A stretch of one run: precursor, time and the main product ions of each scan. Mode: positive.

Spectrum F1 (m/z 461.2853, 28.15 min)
- 208.1375/38.6
- 368.8243/37.3
- 391.1601/38.6
- 409.8460/46.4
- 422.7635/41.2
- 425.7575/50.3
- 439.2505/43.1
- 442.9172/40.5
- 459.0260/45.8
- 461.2790/100.0

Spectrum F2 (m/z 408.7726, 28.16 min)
- 163.0222/54.2
- 180.0944/46.6
- 195.1117/49.1
- 257.8208/51.7
- 261.1049/54.2
- 319.1949/63.6
- 337.2008/74.6
- 371.2554/53.4
- 405.9048/100.0
- 406.2342/55.1

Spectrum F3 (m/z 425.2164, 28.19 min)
- 111.0489/9.7
- 125.0979/9.1
- 132.0440/5.9
- 264.2869/7.2
- 265.1392/5.9
- 297.1297/8.4
- 404.2343/9.5
- 423.1938/9.0
- 423.2397/7.4
- 425.2146/100.0

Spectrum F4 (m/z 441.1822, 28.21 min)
- 163.1037/34.8
- 209.0482/49.7
- 227.0569/49.1
- 331.1399/45.3
- 331.8792/38.5
- 345.0613/34.8
- 347.6867/35.4
- 400.2901/43.5
- 439.1304/38.5
- 441.1801/100.0

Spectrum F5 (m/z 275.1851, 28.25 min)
- 129.0563/40.9
- 153.9144/40.1
- 171.1048/71.5
- 181.9191/40.1
- 189.1149/40.1
- 216.1161/43.8
- 234.9515/100.0
- 252.9638/55.5
- 253.1617/48.9
- 256.1158/43.8

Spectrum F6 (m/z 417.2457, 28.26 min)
- 164.1006/35.5
- 186.1274/37.5
- 200.9263/38.2
- 257.1722/100.0
- 336.8860/36.8
- 357.2257/36.2
- 373.2601/44.1
- 404.0342/38.2
- 410.8132/40.1
- 417.2458/81.6

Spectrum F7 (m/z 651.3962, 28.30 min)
- 133.0823/100.0
- 162.1096/80.0
- 196.1576/68.9
- 199.1291/71.1
- 205.1393/70.0
- 268.1783/68.9
- 282.9180/71.1
- 293.1906/92.2
- 319.1722/82.2
- 415.5055/84.4

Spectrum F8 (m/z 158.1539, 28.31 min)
- 88.9474/36.6
- 106.9921/53.4
- 115.9674/43.5
- 124.9695/100.0
- 133.9758/84.0
- 134.9746/49.6
- 140.0634/38.2
- 142.9831/89.3
- 152.9554/40.5
- 158.1545/64.1

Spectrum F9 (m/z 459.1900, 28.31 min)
- 141.0488/85.9
- 147.0820/84.4
- 151.0806/87.5
- 178.7814/100.0
- 260.1698/82.8
- 315.7003/95.3
- 420.3510/98.4
- 433.7454/93.8
- 442.9217/89.1
- 445.1676/84.4

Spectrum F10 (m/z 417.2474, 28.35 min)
- 167.0657/30.5
- 199.0979/29.9
- 295.0930/29.9
- 313.2033/31.6
- 359.2426/36.7
- 381.7277/31.1
- 393.2350/31.6
- 403.8924/35.6
- 404.7691/30.5
- 417.2430/100.0

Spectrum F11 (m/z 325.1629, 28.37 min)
- 162.9458/25.0
- 187.1453/19.7
- 230.8759/21.7
- 238.9489/20.5
- 244.8744/20.9
- 245.9179/22.9
- 291.9044/22.9
- 301.8881/22.1
- 309.9111/26.2
- 325.1628/100.0

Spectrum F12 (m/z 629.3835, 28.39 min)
- 103.0752/67.2
- 133.0832/72.0
- 145.0798/62.4
- 234.1931/49.6
- 264.1487/50.4
- 274.1567/51.2
- 274.1863/48.8
- 568.7173/52.0
- 627.7139/70.4
- 629.3776/100.0

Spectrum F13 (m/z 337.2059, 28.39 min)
- 109.1042/41.4
- 196.9154/38.3
- 283.1818/35.9
- 284.0725/39.8
- 292.8871/43.8
- 308.8514/40.6
- 312.9254/51.6
- 317.1216/35.2
- 326.3914/36.7
- 335.1892/100.0

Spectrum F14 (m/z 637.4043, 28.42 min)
- 145.1257/21.8
- 158.1393/22.2
- 160.1083/23.0
- 191.1244/25.7
- 255.1527/23.0
- 286.1989/23.4
- 331.8613/24.1
- 634.0621/36.6
- 635.3978/40.8
- 637.4003/100.0

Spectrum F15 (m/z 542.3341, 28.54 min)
- 117.0881/16.7
- 147.1061/23.0
- 184.1175/17.2
- 267.1730/23.9
- 326.1944/16.9
- 347.0563/15.3
- 498.4796/15.3
- 540.3313/32.3
- 540.6794/27.1
- 542.3351/100.0

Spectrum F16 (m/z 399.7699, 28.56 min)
- 293.8958/74.0
- 319.1978/93.0
- 320.1984/71.0
- 321.2131/100.0
- 337.2035/71.0
- 338.2122/73.0
- 339.2186/93.0
- 340.2225/69.0
- 355.2083/70.0
- 367.1854/80.0

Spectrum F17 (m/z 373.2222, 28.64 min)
- 187.0288/35.3
- 187.1512/36.0
- 193.0482/38.0
- 248.1469/38.0
- 288.1127/40.0
- 315.2135/78.0
- 339.0245/38.0
- 354.9038/47.3
- 354.9394/34.0
- 373.2194/100.0

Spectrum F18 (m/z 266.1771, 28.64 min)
- 123.1462/39.0
- 136.0776/40.7
- 137.0931/36.5
- 150.0998/37.3
- 191.1054/44.9
- 220.1838/52.5
- 247.2456/39.0
- 248.1600/100.0
- 252.9309/44.9
- 266.1771/100.0

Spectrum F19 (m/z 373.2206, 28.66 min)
- 102.9241/21.2
- 202.1090/23.6
- 229.1876/22.4
- 304.8117/23.6
- 308.8940/24.0
- 319.9081/22.0
- 325.3620/20.0
- 329.8897/21.2
- 355.8764/20.0
- 373.2172/100.0

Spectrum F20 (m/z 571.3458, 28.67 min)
- 161.1212/64.7
- 189.1477/49.2
- 313.1899/49.2
- 555.3290/53.3
- 560.3139/57.4
- 564.3455/49.2
- 568.6817/53.3
- 569.0015/100.0
- 569.3442/62.3
- 571.3455/64.7

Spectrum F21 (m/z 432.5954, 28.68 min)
- 137.0581/79.0
- 145.0154/100.0
- 189.1285/60.0
- 191.1328/63.2
- 213.9904/69.5
- 241.9710/62.1
- 410.2330/62.1
- 413.9749/60.0
- 415.1247/56.9
- 430.9433/60.0

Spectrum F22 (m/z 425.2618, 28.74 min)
- 146.0566/80.5
- 170.9930/73.6
- 179.1006/90.3
- 195.9878/90.3
- 247.0861/80.5
- 327.2082/80.5
- 329.0416/69.5
- 372.4462/75.0
- 403.7865/100.0
- 423.2589/75.0

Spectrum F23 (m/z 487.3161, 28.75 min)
- 53.0542/83.3
- 143.0943/91.0
- 157.1042/83.3
- 189.1495/79.5
- 219.8092/85.9
- 223.1440/74.4
- 229.1334/83.3
- 234.1450/79.5
- 254.8127/100.0
- 287.8527/75.6

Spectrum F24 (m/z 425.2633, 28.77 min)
- 145.0586/55.7
- 161.1389/49.1
- 222.7968/54.7
- 275.1361/52.8
- 359.2040/50.0
- 359.2454/50.0
- 367.1946/55.7
- 387.7192/56.6
- 398.8352/51.9
- 425.2619/100.0

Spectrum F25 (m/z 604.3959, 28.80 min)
- 133.0860/100.0
- 138.1005/53.3
- 145.1169/59.3
- 178.0986/43.7
- 247.1577/57.8
- 252.1563/57.0
- 305.1711/43.7
- 352.2206/45.2
- 381.2599/45.2
- 459.1496/48.9

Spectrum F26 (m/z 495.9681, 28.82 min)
- 146.0874/56.5
- 169.1152/64.8
- 260.9653/63.0
- 283.9485/59.2
- 304.1552/54.6
- 319.6762/54.6
- 426.3520/59.2
- 437.8092/59.2
- 493.9842/63.9
- 495.9626/100.0

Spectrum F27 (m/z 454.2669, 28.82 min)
- 159.1380/97.2
- 187.0935/79.2
- 224.1219/90.2
- 399.2512/77.8
- 408.2810/93.0
- 416.8513/75.0
- 432.9300/91.6
- 437.9008/100.0
- 438.2555/91.6
- 451.2539/86.1

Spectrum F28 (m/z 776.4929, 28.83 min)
- 147.1034/100.0
- 171.1044/73.4
- 178.1089/65.3
- 217.1399/61.3
- 235.1582/61.3
- 356.2132/60.0
- 486.2899/66.7
- 627.7269/66.7
- 687.3896/60.0
- 721.4781/76.0

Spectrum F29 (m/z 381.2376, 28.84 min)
- 253.1234/16.8
- 264.8863/14.5
- 276.0897/12.4
- 278.8986/12.7
- 329.2900/13.2
- 331.1509/14.2
- 336.0976/16.3
- 378.7267/12.4
- 379.7315/13.7
- 381.2341/100.0

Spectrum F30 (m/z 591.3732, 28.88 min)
- 145.1183/30.9
- 147.1011/40.3
- 191.1286/33.7
- 202.9719/25.1
- 205.1506/30.9
- 314.1793/25.1
- 556.3433/25.9
- 564.8412/27.6
- 571.3268/33.7
- 591.3664/100.0

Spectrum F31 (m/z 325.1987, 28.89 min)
- 86.9130/26.4
- 182.0879/30.6
- 234.9243/18.6
- 262.9255/21.1
- 264.0132/18.6
- 286.2386/19.8
- 290.9068/20.7
- 316.1560/18.6
- 323.1921/31.0
- 325.1973/100.0

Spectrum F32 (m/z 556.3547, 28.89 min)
- 47.0129/44.5
- 216.1290/39.1
- 241.1210/39.7
- 244.1223/38.4
- 328.6878/39.1
- 520.3117/100.0
- 535.0099/40.4
- 553.8086/43.2
- 554.3984/44.5
- 554.4423/39.7

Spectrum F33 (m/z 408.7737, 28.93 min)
- 52.0451/55.2
- 129.8728/51.7
- 146.0947/68.9
- 203.0566/52.9
- 314.0626/56.3
- 319.1886/55.2
- 323.2092/59.8
- 337.8823/57.5
- 389.2118/100.0
- 400.7785/56.3

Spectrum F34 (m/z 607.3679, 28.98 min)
- 133.0882/38.2
- 219.1636/56.3
- 235.1527/37.0
- 268.1648/40.0
- 356.8855/40.6
- 455.3522/47.9
- 571.3572/36.4
- 583.7001/36.4
- 604.8777/40.0
- 607.3668/100.0

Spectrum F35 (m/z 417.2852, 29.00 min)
- 111.1218/81.7
- 148.0743/78.8
- 151.0899/95.7
- 177.0462/100.0
- 295.8445/81.7
- 327.2214/87.3
- 338.9279/84.5
- 356.2166/97.2
- 360.8778/85.9
- 382.1390/78.8

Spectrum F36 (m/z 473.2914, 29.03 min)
- 194.1626/100.0
- 252.0927/91.9
- 289.1589/90.3
- 333.1689/98.4
- 336.8557/96.8
- 458.2734/100.0
- 465.3133/95.2
- 471.1866/93.6
- 471.2784/96.8
- 473.2914/95.2

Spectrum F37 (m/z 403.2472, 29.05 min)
- 135.0055/30.6
- 157.0731/34.4
- 219.0990/35.0
- 246.9733/34.4
- 283.2668/31.1
- 380.2705/32.8
- 384.6942/33.3
- 400.3429/35.5
- 401.2419/100.0
- 403.2491/90.0

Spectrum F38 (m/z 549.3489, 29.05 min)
- 133.0809/34.8
- 175.1152/27.9
- 177.1157/34.3
- 230.1848/29.2
- 511.2809/30.9
- 527.3064/29.6
- 528.3132/29.2
- 533.2866/28.8
- 547.3354/76.4
- 549.3530/100.0

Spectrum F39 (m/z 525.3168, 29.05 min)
- 133.0878/39.4
- 147.1005/45.5
- 151.0903/27.5
- 165.1004/27.1
- 393.9613/30.3
- 461.2612/26.6
- 498.9146/25.8
- 515.9800/24.2
- 523.3396/27.1
- 525.3214/100.0

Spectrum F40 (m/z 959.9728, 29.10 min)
- 454.2804/40.1
- 493.8914/35.9
- 516.3015/28.9
- 604.2777/34.5
- 637.8527/30.3
- 652.8603/28.9
- 832.1886/35.9
- 862.9792/30.3
- 901.9091/31.7
- 959.9794/100.0

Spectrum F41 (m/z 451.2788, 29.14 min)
- 133.0885/100.0
- 145.1161/39.5
- 175.0786/41.9
- 205.1294/52.0
- 217.1259/50.4
- 219.1494/41.9
- 352.2510/52.0
- 404.3982/48.8
- 409.7702/39.5
- 440.5107/42.6

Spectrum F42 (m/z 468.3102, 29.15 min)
- 131.0928/33.7
- 149.0816/33.7
- 184.0716/100.0
- 226.9563/33.2
- 254.1623/34.2
- 320.0182/37.4
- 420.8810/35.3
- 442.5116/31.6
- 465.2997/54.2
- 468.3121/75.2

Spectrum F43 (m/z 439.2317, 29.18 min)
- 193.1225/20.4
- 251.1815/21.9
- 284.9415/20.1
- 358.6948/21.5
- 369.2635/19.7
- 396.8752/21.9
- 400.7469/24.5
- 422.2443/24.5
- 437.2533/23.4
- 439.2290/100.0

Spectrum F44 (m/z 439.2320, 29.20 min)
- 158.0865/7.7
- 198.1369/9.1
- 211.0826/7.5
- 239.1059/8.5
- 275.8585/8.4
- 343.2081/8.1
- 364.8673/8.1
- 371.2647/8.2
- 435.9147/8.7
- 439.2286/100.0

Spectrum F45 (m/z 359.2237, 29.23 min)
- 247.9996/40.2
- 248.8615/56.5
- 275.1427/52.4
- 275.1855/44.3
- 290.8055/49.2
- 329.9006/59.0
- 338.1280/41.0
- 351.8032/45.9
- 356.1954/48.4
- 359.2236/100.0

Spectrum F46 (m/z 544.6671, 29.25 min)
- 133.0866/52.8
- 173.0926/52.8
- 234.1542/48.8
- 370.8440/59.9
- 419.8827/48.0
- 440.7361/48.0
- 529.9680/57.5
- 542.3271/100.0
- 542.6284/51.2
- 542.8273/61.4

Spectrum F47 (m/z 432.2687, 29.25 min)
- 222.0940/26.1
- 232.0578/25.6
- 361.2054/31.4
- 386.3541/27.5
- 393.0980/31.4
- 399.2457/36.2
- 414.7482/29.5
- 415.9843/28.0
- 429.7499/25.6
- 432.2663/100.0

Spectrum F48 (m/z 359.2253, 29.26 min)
- 188.9946/40.0
- 203.9053/38.7
- 312.8911/34.8
- 319.0588/41.9
- 324.9498/34.8
- 325.3872/36.1
- 338.1062/33.5
- 339.0575/34.2
- 356.7173/34.8
- 359.2239/100.0

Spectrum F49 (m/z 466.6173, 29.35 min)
- 145.1325/52.4
- 184.0690/100.0
- 208.1373/69.8
- 215.1494/47.6
- 271.9224/49.2
- 418.2126/64.3
- 419.2909/50.8
- 425.3919/52.4
- 432.2684/62.7
- 432.8350/60.3

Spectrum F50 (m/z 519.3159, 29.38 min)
- 103.0813/20.3
- 150.0872/21.2
- 191.1222/26.5
- 229.1419/20.9
- 249.1370/19.9
- 259.1696/20.6
- 507.4939/24.5
- 516.5351/21.2
- 517.3376/28.4
- 519.3157/100.0

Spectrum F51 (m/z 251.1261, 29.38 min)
- 118.9174/46.7
- 175.9607/48.9
- 185.9232/40.7
- 194.2015/43.0
- 198.1059/43.7
- 214.0364/40.7
- 214.1121/43.7
- 227.0597/60.0
- 237.1084/39.3
- 251.1286/100.0

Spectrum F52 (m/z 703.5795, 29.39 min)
- 184.0737/100.0
- 191.1324/33.0
- 214.1441/30.4
- 296.1836/35.1
- 364.2442/31.9
- 377.0413/31.9
- 436.2505/36.6
- 567.1346/31.4
- 666.9360/34.5
- 687.4211/34.0

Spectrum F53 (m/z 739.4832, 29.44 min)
- 303.8439/36.5
- 320.8762/29.0
- 549.2468/29.6
- 549.8434/31.7
- 610.4520/30.1
- 645.1500/30.1
- 654.3799/31.2
- 674.9000/29.0
- 728.2166/36.5
- 739.4839/100.0

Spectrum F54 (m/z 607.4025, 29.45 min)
- 133.0855/9.4
- 147.1048/12.1
- 177.1072/8.2
- 191.1279/9.6
- 205.1440/7.7
- 249.1526/7.2
- 347.1927/9.5
- 571.3592/8.8
- 571.8615/7.2
- 607.3966/100.0

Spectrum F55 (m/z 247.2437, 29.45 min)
- 122.0648/41.2
- 135.0538/41.2
- 136.9321/100.0
- 154.9406/68.9
- 185.1322/79.8
- 191.9744/47.1
- 194.9531/54.6
- 212.1533/49.6
- 228.1190/52.1
- 237.1081/47.9

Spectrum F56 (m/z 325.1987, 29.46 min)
- 213.0478/33.2
- 232.9150/46.6
- 233.9101/31.5
- 254.1586/29.8
- 258.9923/44.9
- 277.0317/29.8
- 281.8948/32.6
- 297.1081/32.6
- 323.1901/34.8
- 325.1998/100.0

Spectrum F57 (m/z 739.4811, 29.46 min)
- 184.0759/51.2
- 191.1295/41.0
- 205.1448/33.7
- 259.0959/34.3
- 261.1516/38.5
- 264.1679/33.7
- 644.6989/34.9
- 646.6998/33.7
- 737.4525/38.0
- 739.4822/100.0

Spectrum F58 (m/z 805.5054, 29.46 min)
- 129.0921/56.0
- 131.0697/56.9
- 179.1161/45.9
- 184.0734/75.2
- 258.1749/44.0
- 402.2564/59.6
- 463.2569/44.0
- 790.4191/51.4
- 803.5621/53.2
- 805.5043/100.0

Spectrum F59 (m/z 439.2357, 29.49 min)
- 102.0663/49.6
- 158.0913/47.9
- 289.1490/45.5
- 291.2255/43.0
- 359.9611/45.5
- 378.8893/52.1
- 388.0121/47.1
- 423.2433/54.5
- 437.2729/46.3
- 439.2293/100.0

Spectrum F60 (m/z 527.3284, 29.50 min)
- 173.1001/49.6
- 177.1154/73.5
- 191.1282/47.9
- 212.1499/47.9
- 314.1615/48.8
- 315.1844/48.8
- 505.2949/52.1
- 510.9874/48.8
- 524.9741/76.0
- 527.3333/100.0

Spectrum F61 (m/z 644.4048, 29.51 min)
- 159.1373/25.5
- 160.1155/20.6
- 208.0658/20.3
- 263.1623/21.2
- 339.2143/22.2
- 380.2492/23.4
- 517.4398/20.9
- 623.3381/20.3
- 642.3945/29.2
- 644.4080/100.0

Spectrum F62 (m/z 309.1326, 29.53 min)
- 133.0190/16.9
- 218.9077/18.3
- 240.9296/18.3
- 253.8896/17.6
- 260.8983/19.8
- 263.1610/16.5
- 290.8966/19.1
- 296.9236/21.7
- 299.6917/17.2
- 309.1342/100.0

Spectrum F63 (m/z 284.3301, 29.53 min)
- 123.0843/19.8
- 149.0782/22.6
- 164.1947/19.8
- 231.0908/18.1
- 248.9585/26.3
- 254.1273/21.0
- 260.9207/26.8
- 263.0417/23.9
- 269.9263/23.5
- 284.3304/100.0

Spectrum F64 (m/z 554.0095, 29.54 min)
- 177.1154/85.9
- 351.7282/72.9
- 379.9702/75.3
- 409.3148/71.8
- 512.3279/69.4
- 524.2880/71.8
- 529.9704/70.6
- 532.6301/77.6
- 550.8397/72.9
- 551.3162/100.0

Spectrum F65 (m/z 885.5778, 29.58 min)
- 176.1509/66.1
- 203.1590/75.8
- 256.1633/90.3
- 288.9634/79.0
- 300.2083/74.2
- 325.2111/69.3
- 403.2469/66.1
- 466.8082/100.0
- 571.8570/88.7
- 772.6547/85.5

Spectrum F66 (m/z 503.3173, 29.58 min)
- 193.1033/23.6
- 196.9883/24.8
- 213.1446/22.8
- 233.0750/23.6
- 326.1944/26.8
- 396.2697/24.4
- 484.2531/23.2
- 486.9397/26.0
- 501.2960/35.4
- 503.3184/100.0

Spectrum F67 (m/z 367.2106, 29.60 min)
- 94.0888/12.8
- 105.0702/13.3
- 166.0577/13.8
- 185.0869/14.6
- 190.9680/13.0
- 214.9214/14.1
- 276.9268/12.8
- 320.0720/13.0
- 345.1886/25.3
- 367.2089/100.0

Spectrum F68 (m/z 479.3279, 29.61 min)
- 111.0803/17.6
- 269.1205/19.4
- 315.1957/17.0
- 434.2656/23.1
- 435.2750/17.6
- 449.2884/21.6
- 476.2956/100.0
- 476.8075/26.2
- 477.2936/41.4
- 479.3273/39.2

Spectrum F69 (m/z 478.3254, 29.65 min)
- 329.2018/6.5
- 402.4802/5.5
- 404.2334/6.5
- 434.2688/5.5
- 435.2722/6.8
- 447.2966/6.0
- 449.2708/9.8
- 476.2883/23.6
- 476.7952/14.2
- 478.3233/100.0

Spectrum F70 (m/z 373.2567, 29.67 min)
- 154.9395/24.2
- 159.0679/19.1
- 163.0246/17.2
- 173.0765/18.4
- 203.0539/17.2
- 215.0501/22.3
- 234.9424/18.4
- 305.1098/21.5
- 327.1860/21.9
- 373.2560/100.0

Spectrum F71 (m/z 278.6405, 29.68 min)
- 112.9889/74.0
- 135.1186/75.3
- 136.9292/65.8
- 164.0773/86.3
- 166.0632/65.8
- 186.0316/68.5
- 194.9754/78.1
- 236.9459/69.9
- 240.0974/100.0
- 242.0355/67.1

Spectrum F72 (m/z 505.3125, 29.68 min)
- 147.1020/24.7
- 183.7793/28.3
- 209.1109/24.3
- 230.1523/27.1
- 348.6876/24.3
- 395.1773/26.7
- 469.7737/26.3
- 484.7706/32.4
- 503.3240/100.0
- 505.3158/79.3

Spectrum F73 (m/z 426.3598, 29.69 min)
- 152.9583/29.5
- 226.1208/30.1
- 227.0577/41.5
- 259.1536/29.5
- 351.2058/31.7
- 366.8903/36.6
- 401.1906/73.2
- 405.2372/33.3
- 424.7810/32.8
- 426.3565/100.0

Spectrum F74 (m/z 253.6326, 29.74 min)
- 112.9887/59.0
- 114.8587/57.7
- 129.9861/56.4
- 158.9299/71.8
- 162.9549/62.8
- 170.0137/57.7
- 185.0701/56.4
- 230.9333/71.8
- 234.9451/100.0
- 249.9411/68.0

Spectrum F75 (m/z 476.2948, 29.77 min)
- 131.0723/13.7
- 155.1006/12.5
- 274.1736/11.9
- 292.8637/14.6
- 417.2784/14.8
- 452.2843/12.7
- 473.3063/12.1
- 473.7680/13.7
- 473.9624/12.3
- 476.2901/100.0

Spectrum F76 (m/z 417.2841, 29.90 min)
- 184.0723/14.5
- 198.1228/18.3
- 202.0832/14.5
- 216.1479/15.6
- 217.0727/15.3
- 282.1456/15.6
- 283.2757/14.2
- 320.9113/14.5
- 397.2267/14.5
- 417.2851/100.0

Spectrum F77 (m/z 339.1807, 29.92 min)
- 190.9017/19.9
- 277.8535/22.3
- 287.1140/16.3
- 291.1374/16.7
- 297.9043/18.3
- 299.9119/21.5
- 310.6925/19.1
- 337.1806/19.9
- 337.2039/15.5
- 339.1792/100.0

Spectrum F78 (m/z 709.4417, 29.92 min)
- 109.0711/34.6
- 200.1460/33.5
- 285.1429/36.7
- 301.1978/36.7
- 375.9035/33.0
- 426.2827/31.9
- 433.2450/33.5
- 469.2169/33.5
- 554.8338/33.5
- 709.4348/100.0

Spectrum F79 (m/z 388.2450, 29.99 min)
- 140.0987/28.9
- 202.1004/30.3
- 263.1418/32.2
- 319.2006/34.6
- 338.2155/24.6
- 359.2112/25.6
- 370.4493/30.3
- 385.2320/27.0
- 385.7322/24.6
- 388.2430/100.0

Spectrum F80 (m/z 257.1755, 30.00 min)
- 127.9698/72.1
- 136.9300/80.3
- 163.1492/68.8
- 195.0340/85.3
- 198.9411/100.0
- 212.1384/80.3
- 213.0808/70.5
- 230.0070/68.8
- 234.9425/73.7
- 239.1522/68.8

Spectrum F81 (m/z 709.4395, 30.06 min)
- 133.0814/100.0
- 154.1041/62.8
- 177.1127/77.4
- 193.1360/57.9
- 235.1528/87.3
- 256.8222/58.8
- 264.1682/57.9
- 355.8870/57.9
- 395.2605/58.8
- 519.4453/59.8

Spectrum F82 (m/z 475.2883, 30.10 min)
- 162.1350/25.0
- 171.1049/25.4
- 177.1051/23.7
- 248.8302/25.4
- 276.1364/24.6
- 324.2225/24.2
- 335.2620/34.7
- 394.2776/36.0
- 450.7611/25.0
- 475.2848/100.0

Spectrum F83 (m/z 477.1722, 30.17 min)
- 131.0698/28.2
- 153.0985/26.3
- 180.0835/25.8
- 195.7786/32.4
- 208.1373/28.2
- 353.6771/31.0
- 417.2818/30.5
- 418.2248/37.1
- 440.2591/25.8
- 475.2879/100.0

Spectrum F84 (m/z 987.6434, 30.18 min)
- 184.0625/25.6
- 445.9978/29.5
- 500.2784/30.2
- 545.2359/42.6
- 546.7599/26.4
- 698.4706/28.7
- 781.5279/41.1
- 795.6719/35.7
- 852.8660/29.5
- 987.6439/100.0

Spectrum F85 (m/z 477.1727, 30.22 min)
- 158.0915/37.7
- 172.1127/43.5
- 189.1475/41.6
- 205.7918/40.3
- 222.8767/40.9
- 230.1577/46.8
- 389.1178/39.6
- 438.7715/38.3
- 475.2781/100.0
- 475.3132/55.9

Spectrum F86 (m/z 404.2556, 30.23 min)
- 120.9682/72.9
- 184.0713/63.1
- 245.0600/71.2
- 247.2484/54.9
- 270.2785/100.0
- 305.1239/57.7
- 306.2794/66.7
- 337.2046/54.9
- 342.2462/56.7
- 404.2549/98.2

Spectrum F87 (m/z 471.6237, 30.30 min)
- 145.1219/81.4
- 186.1170/78.8
- 231.1405/57.5
- 249.0867/54.0
- 274.1737/68.1
- 299.2610/69.0
- 303.1993/57.5
- 469.2377/63.7
- 469.2759/100.0
- 469.2917/78.8

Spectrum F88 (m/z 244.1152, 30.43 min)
- 113.0631/45.1
- 158.9427/51.7
- 162.0082/50.8
- 174.9521/41.8
- 185.1213/44.3
- 185.9032/43.4
- 186.1268/49.2
- 212.1466/50.8
- 221.1481/100.0
- 235.1164/80.3

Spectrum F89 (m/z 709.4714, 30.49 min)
- 133.0803/7.2
- 177.1074/7.8
- 223.1409/4.9
- 235.1491/10.1
- 324.2040/5.0
- 429.1490/5.0
- 562.0136/5.2
- 621.3570/5.0
- 688.4022/5.3
- 709.4694/100.0

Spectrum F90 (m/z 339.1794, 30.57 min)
- 147.1228/26.5
- 205.8916/23.8
- 265.2812/23.3
- 267.1661/28.2
- 290.8988/24.7
- 293.6807/23.3
- 293.9056/22.4
- 310.7134/21.5
- 315.1596/24.7
- 339.1778/100.0

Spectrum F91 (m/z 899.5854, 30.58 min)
- 249.1686/17.4
- 281.1912/18.5
- 351.9816/20.1
- 425.2978/18.5
- 437.2772/25.5
- 668.2877/16.6
- 783.7480/17.4
- 814.6642/20.1
- 897.4937/17.0
- 899.5931/100.0

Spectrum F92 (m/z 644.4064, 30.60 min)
- 133.0808/19.9
- 155.1005/16.6
- 229.1451/29.0
- 275.1653/23.6
- 369.1832/18.1
- 382.7309/17.6
- 608.7377/16.6
- 642.0665/17.9
- 642.3918/30.3
- 644.4020/100.0

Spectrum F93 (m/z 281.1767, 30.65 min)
- 104.1036/40.3
- 158.8879/42.7
- 218.8994/35.5
- 234.8913/39.5
- 237.7401/42.7
- 242.1155/35.5
- 242.9064/37.9
- 278.9457/45.2
- 279.1462/37.1
- 281.1741/100.0

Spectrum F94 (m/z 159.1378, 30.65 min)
- 88.9531/40.6
- 98.9607/50.4
- 106.9593/43.2
- 106.9944/39.6
- 115.9690/79.3
- 116.9786/55.9
- 124.9769/100.0
- 133.9773/46.9
- 141.9573/40.6
- 152.9588/33.3

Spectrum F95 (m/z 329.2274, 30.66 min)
- 112.8393/40.6
- 136.9303/41.5
- 186.2303/40.6
- 199.0004/39.8
- 204.1127/47.1
- 210.1365/41.5
- 244.0575/46.3
- 326.3739/39.8
- 327.2516/39.8
- 329.2288/100.0

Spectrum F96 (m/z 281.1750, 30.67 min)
- 96.0528/42.0
- 125.9780/37.8
- 136.9272/100.0
- 142.9706/44.1
- 184.0764/62.9
- 215.8853/41.3
- 242.9496/41.3
- 259.7628/39.2
- 279.1482/45.5
- 281.1719/81.8

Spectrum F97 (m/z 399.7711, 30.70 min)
- 163.0108/26.1
- 184.0717/24.9
- 198.9691/20.1
- 319.1962/25.7
- 321.2117/44.8
- 322.2051/20.6
- 337.2056/50.3
- 339.2184/100.0
- 357.2385/31.9
- 399.7709/30.0

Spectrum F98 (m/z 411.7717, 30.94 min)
- 162.0713/36.4
- 184.0760/28.6
- 222.9269/30.9
- 226.9798/25.3
- 319.1955/94.9
- 337.2033/83.9
- 339.2271/25.8
- 402.2965/24.9
- 410.2538/100.0
- 411.7677/43.3

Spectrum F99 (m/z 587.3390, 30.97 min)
- 274.1767/45.8
- 342.7134/42.0
- 556.8641/47.1
- 557.3456/49.7
- 564.3273/67.5
- 564.8353/76.4
- 565.3403/54.2
- 583.6971/53.5
- 584.0126/55.4
- 584.8636/100.0

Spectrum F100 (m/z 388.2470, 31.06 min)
- 161.1414/37.4
- 184.0736/36.9
- 199.9775/31.0
- 211.9359/30.5
- 251.2007/28.9
- 329.2254/28.3
- 337.2035/33.2
- 349.9966/36.4
- 355.8613/30.5
- 388.2418/100.0

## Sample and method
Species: Mus musculus
Acquired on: maXis
Study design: Mass spectrometry of mouse samples from a maternal immune stimulation model of autism. Samples cover feces, intestine, cecum, brain and serum, plus plant feed and control runs.
Material: serum
Title: Autism MIA mouse model 20140808
MassIVE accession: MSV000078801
